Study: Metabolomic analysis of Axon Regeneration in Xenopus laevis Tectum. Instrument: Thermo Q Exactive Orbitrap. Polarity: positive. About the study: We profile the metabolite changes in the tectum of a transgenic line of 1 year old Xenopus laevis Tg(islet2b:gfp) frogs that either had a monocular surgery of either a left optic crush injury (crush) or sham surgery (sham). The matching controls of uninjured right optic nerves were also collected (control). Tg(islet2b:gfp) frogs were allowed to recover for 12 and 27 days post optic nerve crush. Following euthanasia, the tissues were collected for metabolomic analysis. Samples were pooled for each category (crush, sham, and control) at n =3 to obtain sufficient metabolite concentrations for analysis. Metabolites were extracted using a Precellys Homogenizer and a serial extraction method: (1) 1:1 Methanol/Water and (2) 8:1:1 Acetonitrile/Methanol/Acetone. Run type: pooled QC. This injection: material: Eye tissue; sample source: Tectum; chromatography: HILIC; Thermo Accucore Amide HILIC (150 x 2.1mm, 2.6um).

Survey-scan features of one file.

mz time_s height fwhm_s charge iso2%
365.156 849 6.5e4 4 1 -
202.180 849 6.4e4 4 - -
409.182 849 6.4e4 4 1 -
336.273 849 6.3e4 4 - -
158.154 849 6.3e4 4 - -
664.461 849 6.2e4 4 1 -
150.127 849 6.1e4 4 1 -
314.304 849 6.1e4 4 1 -
318.278 849 6.1e4 4 1 -
255.156 849 6.0e4 4 - -
81.045 849 5.9e4 4 - -
344.227 849 5.9e4 4 1 -
488.356 849 5.8e4 4 - -
337.145 849 5.7e4 4 1 -
270.278 849 5.7e4 4 1 -
250.200 849 5.6e4 4 - -
330.314 849 5.5e4 4 - -
123.079 849 5.5e4 4 - -
129.138 849 5.5e4 4 - -
537.338 849 5.5e4 4 - -
685.390 849 5.5e4 4 1 -
114.128 849 5.4e4 4 - -
160.133 849 5.4e4 4 - -
226.951 849 5.3e4 4 - -
509.286 849 5.3e4 4 1 -
308.242 849 5.3e4 4 - -
340.320 849 5.2e4 4 1 -
87.092 849 5.2e4 4 - -
708.487 849 5.2e4 4 1 -
388.253 849 5.0e4 4 1 -
86.097 852 4.8e5 5 - -
105.042 854 5.4e5 5 1 -
88.112 854 4.2e5 3 1 -
113.107 854 3.1e5 4 - -
83.061 854 2.9e5 5 - -
79.990 854 1.3e5 4 - -
95.061 854 7.8e4 3 - -
81.045 854 5.0e4 5 - -
102.128 855 1.6e5 5 - -
87.100 855 9.2e4 5 - -
111.092 859 1.9e5 10 - -
102.091 861 6.5e5 5 - -
88.112 864 6.5e5 8 - -
203.175 868 8.0e5 4 1 -
352.182 868 7.3e5 4 1 3
87.100 868 6.9e5 4 - -
102.128 868 6.7e5 4 1 13
83.061 868 6.3e5 4 1 -
256.299 868 6.3e5 4 1 -
300.325 868 5.7e5 4 1 -
132.102 868 5.3e5 4 1 7
273.167 868 4.9e5 4 1 -
125.107 868 4.7e5 4 1 -
155.144 868 4.2e5 4 1 -
342.336 868 4.1e5 4 1 -
324.150 868 3.8e5 4 1 -
144.982 868 3.6e5 4 1 39
153.138 868 3.6e5 4 1 -
360.361 868 3.2e5 4 1 -
100.112 868 3.0e5 4 1 -
353.144 868 3.0e5 4 1 4
103.095 868 3.0e5 4 1 -
116.107 868 2.9e5 4 1 -
263.088 868 2.8e5 4 1 -
95.061 868 2.7e5 4 - -
217.104 868 2.7e5 4 1 -
139.123 868 2.4e5 4 1 -
79.990 868 2.4e5 7 - -
97.076 868 2.4e5 4 - -
296.294 868 2.2e5 4 1 -
130.159 868 2.2e5 4 1 -
104.109 868 2.2e5 4 - -
123.079 868 1.9e5 4 - -
305.156 868 1.9e5 4 1 -
313.198 868 1.8e5 4 1 -
620.435 868 1.8e5 4 1 -
597.338 868 1.8e5 4 1 -
215.125 868 1.7e5 4 1 -
119.118 868 1.7e5 4 - -
81.045 868 1.6e5 4 - -
196.206 868 1.6e5 4 1 -
89.116 868 1.6e5 4 - -
346.310 868 1.6e5 4 1 -
641.365 868 1.5e5 4 1 -
141.138 868 1.5e5 4 - -
118.086 868 1.5e5 4 - -
576.409 868 1.5e5 4 1 -
553.312 868 1.5e5 4 1 -
261.130 868 1.4e5 4 1 -
532.383 868 1.4e5 4 1 -
664.461 868 1.4e5 4 1 10
205.191 868 1.3e5 4 1 -
193.133 868 1.3e5 4 - -
685.391 868 1.3e5 4 1 -
277.113 868 1.3e5 4 1 -
114.128 868 1.2e5 4 - -
409.182 868 1.2e5 4 1 -
312.289 868 1.2e5 4 1 -
182.190 868 1.2e5 4 1 -
126.128 868 1.2e5 4 - -
240.180 868 1.2e5 4 1 -
158.154 868 1.1e5 4 - -
226.951 868 1.1e5 4 - -
337.146 868 1.1e5 4 - -
160.133 868 1.1e5 4 - -
270.278 868 1.1e5 4 1 -
365.156 868 1.1e5 4 1 -
388.253 868 1.1e5 4 1 -
330.315 868 1.1e5 4 1 -
129.139 868 1.1e5 4 - -
101.108 868 1.0e5 4 - -
108.081 868 1.0e5 4 1 -
193.181 868 1.0e5 4 - -
202.180 868 1.0e5 4 - -
150.127 868 9.9e4 4 - -
104.109 868 9.8e4 4 - -
318.278 868 9.8e4 4 1 25
106.111 868 9.7e4 4 - -
344.227 868 9.5e4 4 - -
255.156 868 9.5e4 4 - -
708.487 868 9.4e4 4 1 -
453.208 868 9.3e4 4 1 -
493.312 868 9.2e4 4 1 -
136.112 868 9.2e4 4 - -
318.291 868 9.2e4 4 - -
497.235 868 9.2e4 4 - -
321.130 868 9.1e4 4 1 -
308.242 868 9.1e4 4 1 -
349.182 868 9.0e4 4 1 -
280.299 868 9.0e4 4 - -
488.357 868 9.0e4 4 1 -
90.977 868 8.9e4 5 - -
314.304 868 8.9e4 4 1 -
94.066 868 8.9e4 4 - -
300.201 868 8.9e4 4 - -
296.242 868 8.3e4 4 1 -
302.283 868 8.2e4 4 - -
122.096 868 8.2e4 4 - -
228.268 868 8.1e4 4 - -
331.208 868 8.1e4 4 - -
250.201 868 8.0e4 4 - -
432.279 868 8.0e4 4 - -
127.123 868 7.9e4 4 - -
188.164 868 7.9e4 4 - -
537.338 868 7.7e4 4 1 -
509.286 868 7.6e4 4 1 -
389.177 868 7.6e4 4 1 -
729.417 868 7.6e4 4 1 -
336.273 868 7.6e4 4 - -
251.185 868 7.5e4 4 - -
340.320 868 7.4e4 4 - -
348.325 868 7.3e4 4 1 -
625.391 868 7.3e4 4 1 -
120.081 868 7.2e4 4 - -
104.096 868 7.1e4 8 - -
169.170 868 6.9e4 4 - -
140.068 868 6.8e4 4 - -
156.042 868 6.8e4 4 - -
356.315 868 6.6e4 4 1 -
148.133 868 6.5e4 4 - -
393.208 868 6.5e4 4 - -
368.351 868 6.4e4 4 1 -
186.185 868 6.3e4 4 - -
172.169 868 6.2e4 4 - -
581.364 868 6.2e4 4 1 -
106.065 868 6.1e4 4 - -
114.066 868 6.0e4 4 - -
254.284 868 5.9e4 4 - -
242.925 868 5.9e4 4 - -
233.078 868 5.9e4 4 - -
116.144 868 5.9e4 4 - -
212.149 868 5.8e4 4 - -
174.149 868 5.8e4 4 - -
104.118 868 5.8e4 5 - -
222.169 868 5.8e4 4 - -
449.286 868 5.8e4 4 1 -
371.091 868 5.8e4 4 - -
391.192 868 5.7e4 4 - -
233.201 868 5.6e4 4 - -
183.149 868 5.6e4 4 - -
169.133 868 5.5e4 4 - -
326.377 868 5.5e4 4 1 -
773.443 868 5.5e4 4 1 -
272.294 868 5.5e4 4 - -
155.154 868 5.3e4 4 - -
370.367 868 5.3e4 4 1 -
541.261 868 5.3e4 4 - -
221.185 868 5.2e4 4 - -
328.232 868 5.2e4 4 - -
144.138 868 5.1e4 4 - -
277.104 868 5.1e4 4 - -
631.299 868 5.1e4 4 - -
86.097 870 4.7e5 7 - -
88.112 873 7.1e4 4 - -
105.042 876 7.5e5 4 1 -
88.112 876 7.5e5 3 1 -
105.111 876 6.5e5 4 1 -
332.330 876 4.9e5 5 1 4
83.061 876 4.2e5 4 1 -
111.092 876 3.9e5 4 1 -
